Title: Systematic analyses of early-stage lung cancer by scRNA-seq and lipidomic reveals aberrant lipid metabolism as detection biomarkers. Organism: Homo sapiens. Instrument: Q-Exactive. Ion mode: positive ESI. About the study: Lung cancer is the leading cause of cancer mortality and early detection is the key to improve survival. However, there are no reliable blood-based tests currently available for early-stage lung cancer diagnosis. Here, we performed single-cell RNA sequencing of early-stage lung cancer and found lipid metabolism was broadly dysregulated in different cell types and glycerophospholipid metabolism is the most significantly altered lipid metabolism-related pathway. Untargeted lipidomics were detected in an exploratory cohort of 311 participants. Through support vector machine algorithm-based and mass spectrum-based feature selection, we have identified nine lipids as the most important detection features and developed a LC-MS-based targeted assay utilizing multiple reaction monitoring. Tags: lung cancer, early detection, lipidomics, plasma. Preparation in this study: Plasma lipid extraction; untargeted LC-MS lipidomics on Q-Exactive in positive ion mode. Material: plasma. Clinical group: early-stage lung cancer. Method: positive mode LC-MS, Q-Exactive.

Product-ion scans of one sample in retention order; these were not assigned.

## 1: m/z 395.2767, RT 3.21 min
{"mz_values": [395.278, 59.061], "intensity_values": [999, 562]}

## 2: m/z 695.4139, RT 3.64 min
{"mz_values": [695.419, 59.061, 443.241, 301.180, 417.226, 437.741, 91.933, 162.208, 491.657, 241.039, 87.990], "intensity_values": [999, 926, 71, 69, 46, 43, 43, 38, 37, 33, 31]}

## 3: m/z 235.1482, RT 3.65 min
{"mz_values": [220.125, 235.149, 194.155, 159.066, 221.128, 86.097, 113.060, 103.076, 161.994, 219.786, 76.965, 118.963, 91.933], "intensity_values": [999, 890, 528, 177, 172, 141, 124, 37, 29, 28, 25, 24, 23]}

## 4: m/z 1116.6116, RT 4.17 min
{"mz_values": [480.310, 339.290, 462.296, 481.310, 340.294, 659.288, 308.295, 155.012, 339.331, 95.086, 419.256, 884.410, 135.117, 98.985, 480.416, 141.892, 91.934], "intensity_values": [999, 884, 230, 141, 100, 59, 40, 37, 37, 33, 33, 31, 30, 29, 28, 27, 24]}

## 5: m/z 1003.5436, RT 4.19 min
{"mz_values": [659.289, 367.246, 660.289, 91.932, 184.074, 314.167, 73.032], "intensity_values": [999, 216, 190, 64, 45, 43, 34]}

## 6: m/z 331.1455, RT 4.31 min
{"mz_values": [235.148, 220.125, 331.147, 236.152, 221.129, 251.143, 236.120, 131.086, 147.080, 119.086, 281.110, 91.932, 237.164, 223.148, 234.140, 222.139, 233.935, 59.061, 237.281, 83.086, 220.147, 225.068, 57.071], "intensity_values": [999, 929, 508, 127, 112, 86, 50, 42, 39, 36, 33, 33, 31, 30, 30, 28, 28, 28, 27, 27, 27, 26, 23]}

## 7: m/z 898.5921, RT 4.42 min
{"mz_values": [177.091, 133.065, 91.931, 898.585, 184.074, 874.281, 178.094, 143.134, 692.138, 64.022, 67.069, 157.911, 95.867], "intensity_values": [999, 419, 273, 106, 60, 54, 53, 46, 45, 45, 44, 43, 40]}

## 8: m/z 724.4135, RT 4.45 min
{"mz_values": [88.113, 259.170, 91.933, 203.108, 59.061, 434.692, 405.349, 123.106, 57.071, 53.969], "intensity_values": [999, 508, 126, 117, 49, 31, 27, 26, 24, 22]}

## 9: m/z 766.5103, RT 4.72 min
{"mz_values": [177.091, 133.065, 91.930, 766.505, 59.061, 707.368, 378.407, 622.634, 96.004, 55.048], "intensity_values": [999, 559, 235, 184, 52, 52, 44, 43, 41, 36]}

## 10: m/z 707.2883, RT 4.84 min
{"mz_values": [707.289, 184.074, 91.929, 73.029, 259.170, 93.053, 71.070], "intensity_values": [999, 290, 29, 27, 24, 23, 21]}

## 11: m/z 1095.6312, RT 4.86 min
{"mz_values": [427.304, 691.315, 428.307, 692.320, 184.074, 91.931, 86.097, 427.349, 427.364, 125.000], "intensity_values": [999, 392, 128, 119, 84, 39, 33, 19, 16, 13]}

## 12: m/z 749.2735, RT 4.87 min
{"mz_values": [616.178, 691.314, 617.182, 557.161, 91.931, 80.949, 749.275, 692.322, 498.151, 213.893, 81.019], "intensity_values": [999, 897, 483, 285, 270, 122, 97, 85, 79, 61, 57]}

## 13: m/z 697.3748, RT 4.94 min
{"mz_values": [59.061, 637.305, 91.933, 91.927, 581.246, 638.307, 192.844, 578.735, 526.213, 104.107, 691.204, 407.976, 60.065, 301.979, 113.913, 58.946, 109.148, 223.155], "intensity_values": [999, 141, 107, 29, 29, 28, 25, 25, 24, 24, 23, 22, 22, 20, 19, 19, 18, 18]}

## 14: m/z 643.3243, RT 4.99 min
{"mz_values": [299.140, 59.061, 300.143, 271.144, 585.271, 73.029, 91.930], "intensity_values": [999, 330, 106, 58, 28, 26, 18]}

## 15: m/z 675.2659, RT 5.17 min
{"mz_values": [616.178, 557.165, 498.151, 59.061, 675.265, 407.145, 184.075, 614.172, 527.687, 91.930, 169.078, 75.920], "intensity_values": [999, 407, 185, 160, 129, 48, 41, 34, 26, 23, 22, 20]}

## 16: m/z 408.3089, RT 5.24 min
{"mz_values": [81.019, 250.178, 221.175, 94.027, 266.173, 236.163, 206.152, 178.121, 150.089, 251.182, 164.105, 108.043, 136.074, 362.303, 406.294, 192.137, 222.181, 89.060, 248.163, 122.058, 91.932, 220.168, 95.035, 391.344, 363.308, 267.176, 113.009, 71.086], "intensity_values": [999, 921, 435, 425, 305, 188, 132, 125, 122, 115, 114, 93, 88, 85, 83, 83, 73, 73, 72, 66, 47, 47, 42, 41, 31, 25, 24, 22]}

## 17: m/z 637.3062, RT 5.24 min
{"mz_values": [637.307, 337.024, 147.117, 83.050, 581.245, 393.086, 57.071, 449.151, 184.074, 525.185, 59.061, 582.248, 91.933, 91.055, 95.086, 91.929, 86.097, 151.016, 141.069], "intensity_values": [999, 264, 240, 222, 212, 210, 164, 149, 130, 110, 35, 35, 31, 30, 29, 29, 27, 24, 21]}

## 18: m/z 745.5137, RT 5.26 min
{"mz_values": [313.206, 59.061, 331.216, 415.237, 295.194, 387.241, 314.209, 369.232, 699.511, 625.471, 607.462, 416.242, 332.221, 131.002, 184.074, 149.013, 336.223, 56.966, 296.200, 91.934, 354.231, 112.992, 175.046, 91.928, 700.510, 370.234, 626.473, 415.294], "intensity_values": [999, 535, 490, 482, 196, 107, 105, 101, 70, 56, 51, 49, 47, 36, 33, 32, 32, 26, 20, 20, 20, 19, 18, 12, 11, 11, 11, 11]}

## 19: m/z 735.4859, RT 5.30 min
{"mz_values": [313.206, 331.216, 295.194, 387.243, 625.473, 699.505, 314.209, 369.233, 405.210, 191.143, 184.073, 332.221, 607.459, 735.480, 151.075, 313.243, 149.013, 700.510, 259.171, 131.002, 88.113, 358.040, 336.224, 91.933, 131.081, 107.078, 56.966, 65.041], "intensity_values": [999, 504, 215, 176, 108, 107, 101, 99, 78, 37, 33, 33, 32, 30, 28, 28, 28, 24, 20, 20, 19, 19, 18, 16, 16, 16, 15, 14]}

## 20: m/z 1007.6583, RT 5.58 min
{"mz_values": [184.074, 86.097, 125.000, 91.928, 91.934, 185.077, 1007.653, 104.108, 410.136, 272.914], "intensity_values": [999, 236, 174, 54, 38, 31, 27, 25, 16, 15]}

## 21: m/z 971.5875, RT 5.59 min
{"mz_values": [971.588, 184.074, 86.097, 125.000, 529.280, 693.400, 443.241, 219.176, 107.957, 185.078, 719.421, 369.208, 385.203, 91.928, 301.181, 91.934, 259.171, 107.949, 694.400, 108.067, 71.074, 260.175, 98.985, 165.053, 357.202, 272.856, 203.108, 182.144], "intensity_values": [999, 568, 116, 76, 72, 69, 52, 41, 38, 37, 33, 30, 28, 28, 27, 26, 25, 25, 15, 14, 13, 11, 10, 9, 8, 7, 7, 6]}

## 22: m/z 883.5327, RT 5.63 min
{"mz_values": [883.539, 184.074, 219.175, 86.097, 91.930, 163.112, 441.201, 125.000, 487.163, 605.343, 631.481, 815.566, 236.015, 385.004, 73.065, 87.121, 63.047], "intensity_values": [999, 386, 226, 83, 70, 60, 52, 26, 17, 17, 16, 16, 13, 12, 11, 11, 9]}

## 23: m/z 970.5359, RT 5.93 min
{"mz_values": [184.074, 86.097, 970.537, 125.001, 91.933, 185.078, 91.927, 71.074, 934.486, 749.253, 281.849, 237.993, 186.079, 104.108], "intensity_values": [999, 217, 172, 140, 64, 60, 25, 18, 17, 16, 16, 15, 15, 14]}

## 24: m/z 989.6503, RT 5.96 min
{"mz_values": [184.074, 86.097, 185.078, 896.369, 91.931, 472.782, 266.278, 314.013, 387.176, 125.000, 90.054, 79.061], "intensity_values": [999, 395, 86, 73, 70, 67, 65, 64, 64, 63, 52, 49]}

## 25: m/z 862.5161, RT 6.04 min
{"mz_values": [184.074, 86.097, 862.512, 125.000, 91.929, 185.077, 653.144, 548.391, 91.935, 104.108, 75.960], "intensity_values": [999, 182, 120, 67, 49, 20, 15, 14, 13, 12, 10]}

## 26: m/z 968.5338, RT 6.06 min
{"mz_values": [184.074, 86.097, 968.535, 125.000, 185.077, 71.074, 476.931, 255.882, 174.196, 189.147, 69.063], "intensity_values": [999, 208, 187, 94, 56, 16, 14, 13, 13, 13, 12]}

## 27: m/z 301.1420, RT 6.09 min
{"mz_values": [301.142, 106.066, 91.930, 102.092, 123.117], "intensity_values": [999, 86, 60, 27, 17]}

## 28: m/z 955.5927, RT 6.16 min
{"mz_values": [184.074, 955.596, 86.097, 91.932, 125.000, 219.175, 185.077, 104.108, 71.074, 725.799], "intensity_values": [999, 522, 201, 139, 136, 61, 37, 24, 21, 20]}

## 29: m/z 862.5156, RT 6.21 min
{"mz_values": [184.074, 86.097, 862.515, 125.000, 60.082, 91.933, 185.076, 71.074], "intensity_values": [999, 204, 116, 105, 39, 36, 17, 10]}

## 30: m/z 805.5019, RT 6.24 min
{"mz_values": [184.074, 86.097, 787.486, 125.000, 91.930, 104.108, 414.268, 60.082, 309.264, 774.557, 59.061, 625.734, 73.029, 185.830, 326.290, 511.625], "intensity_values": [999, 218, 105, 104, 40, 33, 28, 27, 26, 24, 23, 23, 23, 21, 21, 21]}

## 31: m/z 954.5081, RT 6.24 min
{"mz_values": [184.074, 86.097, 125.000, 954.499, 91.931, 185.078, 946.329, 821.351, 458.360, 515.720, 92.059, 341.974], "intensity_values": [999, 206, 128, 97, 63, 32, 20, 18, 17, 17, 16, 16]}

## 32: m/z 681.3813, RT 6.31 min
{"mz_values": [59.061, 91.934, 91.928, 447.937, 151.014, 374.182, 73.935, 204.777, 88.113, 65.901, 51.021], "intensity_values": [999, 204, 113, 41, 41, 36, 34, 32, 31, 29, 27]}

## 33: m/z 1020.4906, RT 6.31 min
{"mz_values": [184.074, 86.097, 1020.486, 125.000, 185.077, 91.930, 104.107, 98.985, 529.131, 252.052, 445.184, 71.074, 223.127], "intensity_values": [999, 215, 211, 137, 69, 30, 28, 17, 16, 16, 16, 16, 14]}

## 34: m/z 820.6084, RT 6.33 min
{"mz_values": [184.074, 86.097, 125.000, 91.933, 104.107, 458.473, 91.928, 756.899, 59.061, 289.066, 405.924, 96.083, 156.971, 277.827, 73.029, 201.925, 152.940], "intensity_values": [999, 160, 124, 45, 27, 27, 26, 25, 25, 23, 23, 23, 22, 22, 22, 21, 21]}

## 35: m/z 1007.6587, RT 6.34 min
{"mz_values": [184.074, 86.097, 91.933, 1007.662, 835.714, 125.001, 345.733, 335.000, 193.957, 82.874, 71.074], "intensity_values": [999, 261, 259, 97, 81, 69, 66, 62, 62, 55, 52]}

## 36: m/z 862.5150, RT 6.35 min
{"mz_values": [184.074, 86.097, 862.512, 125.000, 60.082, 185.077, 104.107], "intensity_values": [999, 186, 133, 100, 38, 27, 16]}

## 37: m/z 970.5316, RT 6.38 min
{"mz_values": [184.074, 86.097, 970.530, 125.000, 185.078, 91.931, 98.985, 104.108], "intensity_values": [999, 169, 150, 130, 58, 31, 14, 11]}

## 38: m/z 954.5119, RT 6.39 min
{"mz_values": [184.074, 86.097, 125.000, 954.514, 91.930, 918.524, 917.528, 393.670, 199.033, 135.096, 678.024, 89.082, 121.921], "intensity_values": [999, 200, 116, 106, 32, 27, 23, 20, 17, 16, 16, 14, 14]}

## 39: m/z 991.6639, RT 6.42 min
{"mz_values": [184.074, 86.097, 125.000, 91.933, 185.078, 699.519, 453.087, 799.345, 651.903, 225.170, 141.112, 94.102], "intensity_values": [999, 296, 182, 158, 61, 53, 35, 33, 33, 28, 28, 26]}

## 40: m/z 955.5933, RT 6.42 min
{"mz_values": [955.593, 184.074, 86.097, 125.000, 219.175, 369.205, 677.404, 301.179, 185.077, 703.423, 104.108, 473.251, 427.250, 443.245, 71.074, 734.444, 259.172, 220.178, 371.224, 478.951, 98.986, 363.923, 385.996, 79.098], "intensity_values": [999, 770, 173, 125, 92, 68, 55, 50, 41, 39, 17, 16, 15, 14, 13, 12, 12, 11, 11, 11, 11, 10, 10, 8]}

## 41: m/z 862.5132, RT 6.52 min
{"mz_values": [184.074, 86.097, 862.514, 125.000, 185.078, 60.082, 104.108], "intensity_values": [999, 183, 116, 105, 36, 28, 16]}

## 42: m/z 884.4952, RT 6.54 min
{"mz_values": [184.074, 629.477, 86.097, 884.493, 630.483, 146.982, 91.930, 125.000, 848.520, 825.419, 665.454, 71.074, 95.086, 110.942, 277.220, 783.635, 357.834, 483.960, 228.940, 69.943, 116.904, 199.159], "intensity_values": [999, 619, 481, 473, 199, 182, 142, 117, 52, 52, 47, 41, 40, 27, 27, 26, 26, 24, 23, 22, 22, 20]}

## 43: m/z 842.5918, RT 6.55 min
{"mz_values": [184.074, 659.523, 86.097, 842.589, 660.531, 783.516, 125.000, 185.077, 146.982, 91.930, 59.061, 71.074, 60.082, 620.804, 87.100, 812.405, 104.108, 810.738, 824.534, 67.897, 67.055, 484.911, 93.070], "intensity_values": [999, 661, 439, 357, 159, 152, 105, 95, 94, 75, 39, 37, 29, 28, 27, 26, 26, 25, 25, 23, 22, 22, 20]}

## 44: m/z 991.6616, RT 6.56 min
{"mz_values": [184.074, 86.097, 125.000, 699.518, 91.933, 91.928, 146.982, 454.856, 614.706, 71.074, 541.193, 185.077, 115.132], "intensity_values": [999, 275, 175, 72, 34, 32, 27, 23, 23, 22, 21, 20, 19]}

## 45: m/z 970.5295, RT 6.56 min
{"mz_values": [184.074, 86.097, 970.532, 125.000, 185.077, 104.108, 71.074, 98.985, 87.100], "intensity_values": [999, 213, 164, 135, 67, 21, 19, 18, 14]}

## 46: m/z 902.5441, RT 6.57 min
{"mz_values": [184.074, 86.097, 125.000, 902.543, 185.077, 104.108, 91.931, 866.556, 852.499], "intensity_values": [999, 186, 120, 89, 43, 29, 28, 25, 19]}

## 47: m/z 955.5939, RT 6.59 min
{"mz_values": [184.074, 955.595, 86.097, 125.000, 219.175, 185.077, 369.204, 677.402, 301.177, 91.933, 104.108, 443.241, 703.419, 71.074, 473.256, 98.985, 357.206, 427.243], "intensity_values": [999, 757, 199, 128, 59, 58, 55, 46, 36, 29, 23, 22, 22, 22, 18, 15, 14, 11]}

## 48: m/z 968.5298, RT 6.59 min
{"mz_values": [184.074, 86.097, 968.533, 125.000, 185.077, 71.074, 104.108, 98.985, 932.553, 91.929], "intensity_values": [999, 204, 150, 114, 43, 22, 21, 20, 16, 10]}

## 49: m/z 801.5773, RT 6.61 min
{"mz_values": [341.237, 443.269, 323.226, 359.247, 342.240, 415.274, 397.263, 444.272, 755.573, 663.526, 324.230, 681.537, 360.251, 131.002, 149.013, 184.073, 56.966, 364.252, 756.573, 112.991, 175.046, 682.537, 416.276, 98.976, 398.266, 489.310, 442.310, 382.265], "intensity_values": [999, 403, 304, 284, 118, 75, 71, 66, 49, 43, 36, 35, 34, 31, 28, 27, 25, 22, 17, 16, 15, 14, 13, 12, 12, 11, 10, 10]}

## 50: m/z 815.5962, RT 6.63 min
{"mz_values": [341.237, 457.285, 359.247, 323.226, 342.240, 458.288, 415.274, 397.264, 184.074, 324.228, 755.577, 663.521, 149.013, 360.251, 631.494, 131.002, 632.494, 86.097, 364.252, 98.976, 56.966, 191.023, 681.534, 116.986, 398.266, 475.297, 112.992], "intensity_values": [999, 545, 312, 250, 134, 81, 76, 72, 62, 35, 34, 31, 31, 31, 30, 25, 25, 24, 24, 22, 19, 18, 17, 14, 13, 13, 12]}

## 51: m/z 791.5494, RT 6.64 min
{"mz_values": [341.237, 323.226, 359.247, 184.074, 415.274, 342.240, 755.571, 433.240, 397.263, 663.525, 681.536, 149.013, 756.573, 324.230, 360.251, 791.550, 131.002, 56.966, 86.097, 489.311, 664.531, 364.252, 416.278, 774.565, 682.538, 125.000, 383.287, 112.992], "intensity_values": [999, 281, 280, 167, 127, 121, 89, 82, 80, 66, 63, 36, 35, 34, 33, 28, 28, 26, 24, 22, 21, 21, 19, 17, 17, 16, 12, 11]}
